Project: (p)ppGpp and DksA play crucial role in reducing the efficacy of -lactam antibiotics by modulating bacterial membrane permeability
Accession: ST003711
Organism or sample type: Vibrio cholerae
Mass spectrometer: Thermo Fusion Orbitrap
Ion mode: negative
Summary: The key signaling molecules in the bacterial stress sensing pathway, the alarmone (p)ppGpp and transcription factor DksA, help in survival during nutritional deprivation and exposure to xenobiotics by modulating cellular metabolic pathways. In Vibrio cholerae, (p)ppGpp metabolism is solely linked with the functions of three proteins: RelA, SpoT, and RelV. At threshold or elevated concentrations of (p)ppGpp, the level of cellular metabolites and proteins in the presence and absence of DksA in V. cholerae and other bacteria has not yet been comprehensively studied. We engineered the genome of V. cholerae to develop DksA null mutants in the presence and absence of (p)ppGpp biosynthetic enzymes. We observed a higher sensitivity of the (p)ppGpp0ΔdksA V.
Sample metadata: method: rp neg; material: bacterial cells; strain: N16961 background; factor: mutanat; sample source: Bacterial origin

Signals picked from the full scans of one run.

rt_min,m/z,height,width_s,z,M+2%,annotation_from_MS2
0.76,179.0561,1.2e5,9,-,-,
0.76,290.0996,1.0e5,5,-,-,
0.76,565.0481,9.1e4,14,-,-,
0.76,225.0617,4.3e4,7,-,-,
0.79,377.0859,2.9e6,7,1,32,
0.79,256.0596,1.0e6,7,1,31,
0.79,606.0747,8.5e5,12,1,4,
0.79,233.0780,7.6e5,7,1,-,
0.79,439.0859,3.0e5,7,-,-,
0.79,185.0221,2.4e5,7,-,-,C4H10O6P-
0.79,173.0567,1.6e5,5,-,-,
0.79,161.0455,1.3e5,7,-,-,
0.79,601.1395,1.2e5,7,-,-,
0.79,101.0243,5.2e4,11,-,-,
0.79,445.0733,4.6e4,7,-,-,
0.79,195.0511,4.2e4,9,-,-,
0.82,387.1146,1.3e6,7,1,2,
0.82,549.1676,1.1e6,5,1,5,
0.82,539.1388,7.3e5,5,1,-,
0.82,341.1091,4.5e5,7,1,-,
0.82,160.0615,3.0e5,5,-,-,
0.82,266.0883,2.8e5,7,-,-,C9H16NO8-
0.82,205.8397,2.7e5,14,-,-,
0.82,105.0192,2.7e5,7,-,-,C3H5O4-
0.82,207.8368,2.7e5,12,-,-,
0.82,711.2205,2.6e5,7,1,-,
0.82,322.0448,2.2e5,7,1,-,
0.82,701.1917,2.1e5,5,1,32,
0.82,425.0809,2.0e5,5,-,-,
0.82,187.1088,1.5e5,5,-,-,
0.82,177.0404,1.5e5,7,-,-,
0.82,220.0828,1.4e5,7,-,-,
0.82,404.1048,9.9e4,7,-,-,
0.82,209.8338,8.2e4,14,-,-,
0.82,665.2152,8.0e4,7,1,-,
0.82,283.0785,7.8e4,7,-,-,
0.82,119.0348,7.6e4,7,-,-,
0.82,304.1152,6.3e4,7,-,-,
0.82,201.0881,5.5e4,7,-,-,
0.82,149.0454,4.5e4,7,-,-,
0.82,161.8498,4.2e4,9,-,-,
0.82,455.1022,4.1e4,5,-,-,
0.82,231.0988,4.0e4,7,-,-,
0.85,323.0288,5.0e5,7,-,-,
0.85,245.1144,1.4e5,5,-,-,
0.85,558.0647,1.0e5,11,1,-,
0.85,225.8973,8.7e4,101,-,-,
0.85,503.1620,8.6e4,7,-,-,
0.85,247.0937,8.1e4,7,-,-,
0.85,102.9567,5.8e4,32,-,-,
0.85,566.1577,5.5e4,7,-,-,
0.85,217.0831,4.8e4,7,-,-,
0.85,618.0860,4.1e4,9,-,-,
0.85,217.8656,4.1e4,14,-,-,
0.85,617.1553,3.9e4,7,-,-,
0.88,275.0887,2.0e5,7,1,-,C10H15N2O7-
0.88,155.0097,6.4e4,7,-,-,
0.88,218.8172,5.9e4,7,-,-,
0.88,220.8143,4.4e4,9,-,-,
0.91,133.0141,6.7e6,12,1,1,C4H5O5-
0.91,338.9889,7.4e5,53,1,-,C6H13O12P2-
0.91,115.0035,5.8e5,12,1,-,
0.91,257.8792,3.3e5,9,-,-,
0.91,289.0179,2.8e5,11,1,-,
0.91,259.8763,2.3e5,9,-,-,
0.91,221.9025,1.8e5,12,1,31,
0.91,190.9729,1.4e5,11,1,34,
0.91,295.8529,1.1e5,9,-,-,
0.91,293.8559,1.0e5,9,-,-,
0.91,71.0137,5.7e4,12,-,-,
0.94,257.8193,2.3e5,19,-,-,
0.94,255.8222,2.1e5,19,-,-,
0.94,259.8164,7.8e4,21,-,-,
0.97,232.9394,7.9e4,12,-,-,
0.97,319.9474,7.3e4,11,-,-,
0.97,187.9415,6.5e4,14,-,-,
0.97,222.9837,4.7e4,12,-,-,
1.00,231.9316,2.0e5,21,1,-,
1.00,217.9919,1.1e5,12,1,-,
1.00,201.0017,1.0e5,12,-,-,
1.05,112.9854,1.1e6,14,1,-,
1.05,460.2052,1.7e5,7,1,-,C18H30N5O9-
1.08,245.1144,1.5e5,9,1,-,
1.08,117.9285,6.2e4,48,-,-,
1.08,132.8677,4.3e4,27,-,-,
1.11,145.0141,7.6e4,16,-,-,
1.11,192.9288,5.1e4,19,-,-,
1.11,482.1023,5.0e4,7,-,-,
1.14,96.9599,1.5e5,177,-,-,
1.14,146.9385,6.8e4,179,-,-,
1.14,146.9232,5.0e4,21,-,-,
1.17,116.9284,5.2e5,85,-,-,
1.17,243.0624,7.7e4,12,1,-,C9H11N2O6-
1.17,362.0509,7.0e4,11,1,-,
1.17,129.9756,6.4e4,16,-,-,
1.17,264.0727,4.4e4,21,1,-,
1.17,217.8656,4.4e4,14,-,-,
1.17,134.0470,4.0e4,19,-,-,
1.20,150.0420,9.0e5,9,1,-,
1.20,218.0296,8.5e4,9,-,-,
1.20,215.8685,6.6e4,16,-,-,
1.20,115.9205,4.4e4,62,-,-,
1.23,111.0198,2.8e6,9,1,1,
1.23,267.0723,1.5e5,9,1,-,C9H15O9-
1.23,221.0667,5.8e4,9,-,-,
1.23,161.0454,4.6e4,12,-,-,
1.29,89.0242,8.3e5,9,1,-,
1.29,346.0559,3.3e5,18,1,-,C10H13N5O7P-
1.29,174.0407,2.6e5,18,1,-,
1.29,157.0117,1.3e5,7,-,-,
1.29,215.0674,1.2e5,14,1,-,
1.29,233.9469,6.7e4,9,-,-,
1.29,174.0019,4.6e4,7,-,-,
1.32,306.0767,2.0e5,11,1,5,
1.32,247.0937,1.4e5,16,-,-,C9H15N2O6-
1.32,93.0077,4.9e4,27,-,-,
1.35,148.0436,5.3e4,9,-,-,
1.35,137.0355,4.8e4,12,-,-,
1.38,678.0957,1.7e5,16,1,7,C20H30N3O19P2-
1.41,122.0246,2.0e6,9,1,-,C6H4NO2-
1.41,190.0121,3.5e5,9,-,-,
1.41,207.0023,1.7e5,9,1,-,
1.41,267.0389,9.3e4,7,-,-,
1.41,312.9528,8.9e4,9,-,-,
1.41,187.8609,8.8e4,23,-,-,
1.41,342.8776,8.6e4,7,-,-,
1.41,282.8664,5.7e4,9,-,-,
1.41,284.8635,5.6e4,9,-,-,
1.41,344.8746,5.3e4,7,-,-,
1.41,292.8952,4.9e4,9,-,-,
1.41,284.9579,4.8e4,7,-,-,
1.41,160.8419,4.3e4,25,-,-,
1.41,179.9833,4.1e4,9,-,-,
1.44,147.0297,1.2e5,11,1,-,
1.44,189.8580,5.7e4,50,-,-,
1.44,214.8800,5.7e4,27,-,-,
1.50,207.9312,2.5e5,175,-,-,
1.50,146.9232,4.6e4,65,-,-,
1.53,197.8079,4.6e4,18,-,-,
1.53,132.8677,3.9e4,19,-,-,
1.56,235.9262,5.1e5,175,-,-,
1.56,190.9284,1.0e5,179,-,-,
1.56,243.8995,8.7e4,16,-,-,
1.59,191.0197,6.6e5,12,1,1,C6H8O7 [M-H]-
1.59,145.9307,1.7e5,177,-,-,
1.59,289.9369,7.1e4,14,1,-,
1.59,142.9985,6.6e4,11,-,-,
1.59,192.9288,5.6e4,53,-,-,
1.59,117.9285,4.8e4,14,-,-,
1.62,267.0723,1.4e5,11,1,-,C9H15O9-
1.62,221.0667,7.2e4,11,1,-,
1.62,161.0454,5.0e4,11,-,-,
1.62,111.0086,4.0e4,14,-,-,
1.65,101.0242,9.0e4,35,1,-,
1.65,93.0077,4.8e4,19,-,-,
1.65,303.9137,3.9e4,170,-,-,
1.76,135.0311,4.4e6,11,1,-,C5H3N4O-
1.76,128.0352,5.8e5,11,1,-,
1.76,203.0186,2.1e5,11,1,-,C6H4N4NaO3-
1.76,271.0063,8.9e4,11,1,-,
1.76,136.0281,6.3e4,11,-,-,
1.76,279.9538,5.5e4,11,-,-,
1.76,220.0089,5.1e4,11,-,-,
1.76,181.0367,4.3e4,11,-,-,C6H5N4O3-
1.76,347.9413,4.1e4,11,-,-,
1.76,92.0252,3.9e4,11,-,-,
1.79,196.0227,5.0e4,16,-,-,
1.82,117.9285,4.7e4,9,-,-,
1.82,243.0988,4.2e4,18,-,-,
1.88,93.0077,4.5e4,12,-,-,
1.91,115.0035,1.2e6,11,1,1,
1.91,182.9910,1.4e5,11,1,-,
1.91,71.0137,1.0e5,11,-,-,
1.91,199.9813,8.3e4,11,-,-,
1.91,197.8079,5.9e4,34,-,-,
2.00,117.9285,4.2e4,9,-,-,
2.03,243.8995,7.0e4,32,-,-,
2.03,252.9164,4.1e4,172,-,-,
2.06,188.0564,7.2e4,11,1,-,
2.09,246.0174,1.9e5,9,1,-,C8H9NO6P-
2.09,178.9777,1.2e5,177,-,-,
2.09,285.9087,5.9e4,172,-,-,
2.09,102.9566,4.0e4,19,-,-,
2.18,195.8108,5.0e4,32,-,-,
2.21,117.0192,8.7e5,9,1,-,
2.21,73.0293,7.4e4,9,-,-,
2.21,185.0067,4.7e4,9,-,-,
2.21,261.9419,3.9e4,9,-,-,
2.23,151.0260,1.4e5,9,1,-,C5H3N4O2-
2.23,117.9285,4.2e4,14,-,-,
2.29,239.9031,7.2e4,173,-,-,
2.29,192.9288,4.2e4,106,-,-,
2.32,206.9727,9.6e4,175,-,-,
2.32,158.9784,4.7e4,106,-,-,
2.41,248.0541,7.9e4,12,1,-,C10H11NNaO5-
2.41,180.0666,6.3e4,11,1,-,
2.47,306.0581,1.5e6,11,1,2,
2.50,243.0624,2.7e6,12,1,1,
2.50,289.0679,2.3e6,12,1,1,
2.50,279.0391,6.2e5,12,1,30,
2.50,311.0498,2.5e5,12,1,2,
2.50,387.9849,1.1e5,14,1,2,
2.50,379.0373,6.8e4,12,1,-,
2.50,357.0553,5.6e4,12,1,-,
2.53,367.9272,4.1e4,12,1,62,
2.71,256.9553,5.3e4,170,-,-,
2.74,146.9658,8.5e5,81,-,-,
2.74,275.0100,4.6e4,9,-,-,
2.74,102.9566,4.5e4,9,-,-,
2.77,75.0086,2.4e5,186,-,-,
2.91,257.0781,4.8e5,14,1,1,C10H13N2O6-
2.94,243.8995,4.3e4,64,-,-,
2.97,133.0505,2.3e5,9,1,-,
2.97,93.0077,4.8e4,71,-,-,
2.97,102.9566,4.5e4,18,-,-,
3.00,96.9694,5.3e4,12,-,-,
3.09,611.1450,1.4e5,23,1,-,
3.18,87.0086,8.8e4,196,-,-,
3.27,265.8511,4.3e4,83,-,-,
3.30,207.8367,4.9e4,78,-,-,
3.36,205.8397,5.0e4,78,-,-,
3.36,102.9566,4.6e4,23,-,-,
3.41,145.0505,9.0e4,9,1,-,
3.44,257.0780,4.6e4,11,1,-,
3.53,119.9468,4.1e4,110,-,-,
3.53,248.9606,4.0e4,83,-,-,
3.56,282.0846,5.7e5,7,1,-,
3.56,350.0721,7.8e4,7,-,-,C11H13N5NaO7-
3.56,345.0802,5.7e4,7,-,-,
3.62,273.0730,1.1e5,7,-,-,
3.62,227.0674,6.7e4,7,-,-,
3.62,290.0631,4.8e4,7,-,-,
3.62,96.9694,4.7e4,30,-,-,
3.68,678.0958,8.3e4,32,1,-,C20H30N3O19P2-
3.68,180.9731,4.9e4,120,-,-,
3.74,255.8222,7.1e4,81,-,-,
3.74,160.8419,6.9e4,67,-,-,
3.74,189.8580,5.9e4,19,-,-,
3.77,145.0505,6.0e5,7,-,-,C6H9O4-
3.77,187.8609,9.9e4,80,-,-,
3.77,257.8193,6.9e4,80,-,-,
3.77,213.0381,6.7e4,7,-,-,
3.77,162.8390,5.8e4,21,-,-,
3.77,259.1301,3.9e4,7,-,-,
3.80,219.8454,5.2e4,83,-,-,
3.80,102.9566,5.0e4,25,-,-,
3.80,215.8685,4.4e4,7,-,-,
3.80,119.9468,4.3e4,16,-,-,
3.83,524.6266,2.3e5,12,2,-,
3.83,174.9560,1.8e5,173,-,-,
3.83,129.9756,1.2e5,129,-,-,
3.83,158.9784,5.1e4,69,-,-,
3.86,312.0952,7.0e5,5,-,-,
3.86,329.0853,2.1e5,5,-,-,
3.86,134.0471,6.6e4,7,-,-,
3.89,245.1144,2.8e5,5,-,-,Val-Glu; C10H18N2O5 [M-H]-
3.89,147.0661,2.6e5,7,-,-,
3.89,352.0512,1.2e5,9,-,-,
3.89,403.0485,8.4e4,9,-,-,
3.89,325.0322,8.2e4,9,-,-,
3.92,267.0737,1.9e7,7,1,1,
3.92,535.1544,2.2e6,5,1,-,C20H23N8O10-
3.92,330.0693,9.9e5,9,1,-,C10H12N5O8-
3.92,335.0610,7.9e5,9,1,-,
3.92,303.0503,4.0e5,7,-,-,
3.92,268.0711,2.4e5,7,-,-,
3.92,411.9961,1.3e5,9,-,-,
3.92,305.0473,1.3e5,7,-,-,
3.92,135.0310,9.1e4,7,-,-,
3.92,313.0792,6.1e4,7,-,-,
3.95,282.0845,7.9e6,7,1,1,
3.95,550.1653,1.4e6,7,-,-,
3.95,328.0900,5.9e5,9,1,-,C11H14N5O7-
3.95,611.1817,5.2e5,5,-,-,C21H27N10O12-
3.95,596.1708,4.4e5,7,-,-,
3.95,818.2463,3.4e5,5,-,-,
3.95,613.1609,1.9e5,7,-,-,
3.95,586.1421,1.7e5,7,-,-,
3.95,628.1720,1.6e5,5,-,-,
3.95,283.0818,1.3e5,7,-,-,
3.95,320.0582,7.6e4,7,-,-,
3.95,150.0420,4.8e4,5,-,-,
3.97,350.0720,5.0e5,7,1,-,C11H13N5NaO7-
3.97,345.0801,3.5e5,9,1,-,
3.97,318.0612,2.5e5,9,-,-,
3.97,427.0069,7.3e4,7,-,-,
3.97,259.0462,6.6e4,7,-,-,
3.97,367.0621,5.7e4,7,-,-,
4.00,418.0595,6.2e4,5,-,-,
4.03,438.5842,1.3e5,16,2,-,
4.03,87.0086,8.6e4,291,-,-,
4.03,131.0348,3.8e4,9,-,-,
4.06,207.9312,1.4e5,76,1,-,
4.06,373.1003,7.1e4,5,-,-,
4.06,119.9468,4.3e4,12,-,-,
4.09,235.9262,3.3e5,151,1,-,
4.09,122.0246,9.2e4,317,-,-,C6H4NO2-
4.09,96.9599,5.7e4,21,-,-,
4.12,251.0787,8.2e5,5,-,-,
4.12,319.0662,9.4e4,9,-,-,C11H12N4NaO6-
4.12,219.8454,4.4e4,27,-,-,
4.12,215.8685,4.1e4,19,-,-,
4.12,285.9087,3.9e4,147,-,-,
4.15,257.0781,1.4e5,5,-,-,
4.15,303.0836,1.3e5,5,-,-,C11H15N2O8-
4.15,320.0738,7.1e4,5,-,-,
4.15,239.9031,4.8e4,161,-,-,
4.18,288.1567,9.7e4,7,-,-,C12H22N3O5-
4.21,560.1452,7.0e4,9,2,-,
4.21,146.9385,5.6e4,106,-,-,
4.24,102.9566,5.1e4,19,-,-,
4.27,244.0827,2.1e5,7,-,-,C10H14NO6-
4.27,588.6560,1.8e5,7,2,-,
4.27,190.9284,9.0e4,317,-,-,
4.27,162.8390,5.4e4,99,-,-,
4.30,187.8610,8.8e4,28,-,-,
4.30,257.8193,6.7e4,27,-,-,
4.30,255.8222,6.4e4,25,-,-,
4.30,160.8419,6.0e4,129,-,-,
4.30,189.8580,5.7e4,28,-,-,
4.30,115.9205,4.2e4,35,-,-,
4.33,595.6639,3.5e6,9,2,-,
4.33,261.0552,3.3e5,7,1,-,C9H13N2O5S-
4.33,606.6548,3.1e5,9,2,-,
4.33,622.1195,2.6e5,9,2,-,
4.33,283.0686,1.4e5,7,-,-,
4.33,617.6459,9.8e4,7,1,-,
4.33,806.3432,8.8e4,5,1,-,
4.33,283.0372,5.4e4,7,-,-,
4.39,274.0935,4.0e6,7,1,-,C11H16NO7-
4.39,342.0808,3.0e5,5,1,-,C12H17NNaO9-
4.39,359.0710,7.0e4,7,-,-,
4.39,310.0701,6.7e4,5,-,-,
4.39,410.0683,5.3e4,7,-,-,
4.42,337.0891,4.1e5,7,-,-,
4.42,735.3059,7.4e4,7,-,-,
4.42,101.0242,4.5e4,80,-,-,
4.48,303.0836,1.9e5,9,-,-,C11H15N2O8-
4.48,320.0737,1.9e5,9,-,-,
4.48,165.0321,5.4e4,7,-,-,C5H10O4P-
4.48,102.9566,5.2e4,12,-,-,
4.51,80.9747,7.8e4,41,-,-,
4.51,158.9784,6.4e4,35,-,-,
4.54,477.1728,1.0e5,5,-,-,
4.56,382.5506,5.7e4,18,2,-,
4.59,806.3431,2.7e5,7,1,-,
4.59,296.1002,7.2e4,7,-,-,
4.59,828.3252,4.8e4,5,-,-,C32H51N7NaO17-
4.62,217.1194,4.4e4,5,-,-,
4.77,259.1301,2.1e5,9,1,-,
4.77,258.1461,5.1e4,7,-,-,
4.77,96.9599,4.1e4,51,-,-,
4.89,102.9566,6.1e4,46,-,-,
4.89,357.0893,5.3e4,5,-,-,
4.92,218.1034,7.9e5,5,1,-,
4.92,286.0910,6.8e4,5,-,-,
4.95,185.0455,2.6e5,5,-,-,C8H9O5-
4.95,141.0556,1.7e5,7,-,-,
4.95,97.0657,1.3e5,5,-,-,
4.95,495.1016,1.1e5,7,2,-,
4.95,231.1351,8.3e4,7,-,-,C10H19N2O4-
4.95,207.0275,7.4e4,5,-,-,
5.10,454.0318,4.1e4,7,2,-,
5.13,324.0951,1.5e6,7,1,-,C12H14N5O6-
5.13,392.0826,2.1e5,5,-,-,C13H15N5NaO8-
5.13,387.0909,1.1e5,7,-,-,
5.13,176.0386,6.9e4,7,-,-,C6H10NO3S-
5.13,360.0719,6.4e4,7,-,-,C12H15ClN5O6-
5.13,460.0700,4.7e4,7,-,-,
5.16,717.2953,1.2e5,7,-,-,
5.16,370.1006,5.7e4,7,-,-,C13H16N5O8-
5.16,229.1558,4.1e4,5,-,-,
5.16,409.0728,4.0e4,7,-,-,
5.18,309.0843,6.5e5,5,1,-,C12H13N4O6-
5.18,149.0276,1.5e5,7,-,-,
5.18,377.0717,6.6e4,5,-,-,C13H14N4NaO8-
5.21,101.0242,4.6e4,41,-,-,
5.27,728.2287,1.7e5,11,1,8,C30H34N9O13-
5.27,117.0556,4.3e4,9,-,-,
5.33,145.0505,1.7e5,9,1,-,C6H9O4-
5.36,206.9727,6.5e4,46,-,-,
5.42,102.9566,6.1e4,9,-,-,
5.42,271.0702,6.0e4,5,-,-,
5.45,229.1558,5.0e4,7,-,-,
5.54,726.2130,8.3e4,7,1,-,C30H32N9O13-
5.57,547.0637,1.2e5,7,2,-,
5.60,227.0198,5.5e5,7,1,20,
5.60,183.0298,1.1e5,7,-,-,
5.60,249.0018,7.3e4,7,-,-,C9H6NaO7-
5.63,128.0174,7.8e4,9,-,-,
5.63,342.0879,7.3e4,5,-,-,
5.66,119.9468,6.8e4,94,-,-,
5.69,102.9566,5.8e4,23,-,-,
5.84,229.1558,1.3e5,7,-,-,C11H21N2O3-
5.87,340.1264,1.4e5,5,-,-,
5.87,357.1167,5.1e4,5,-,-,
5.87,101.0242,4.2e4,80,-,-,
5.90,207.9312,6.1e4,35,-,-,
5.95,119.9468,6.5e4,16,-,-,
5.95,137.0243,6.0e4,7,-,-,
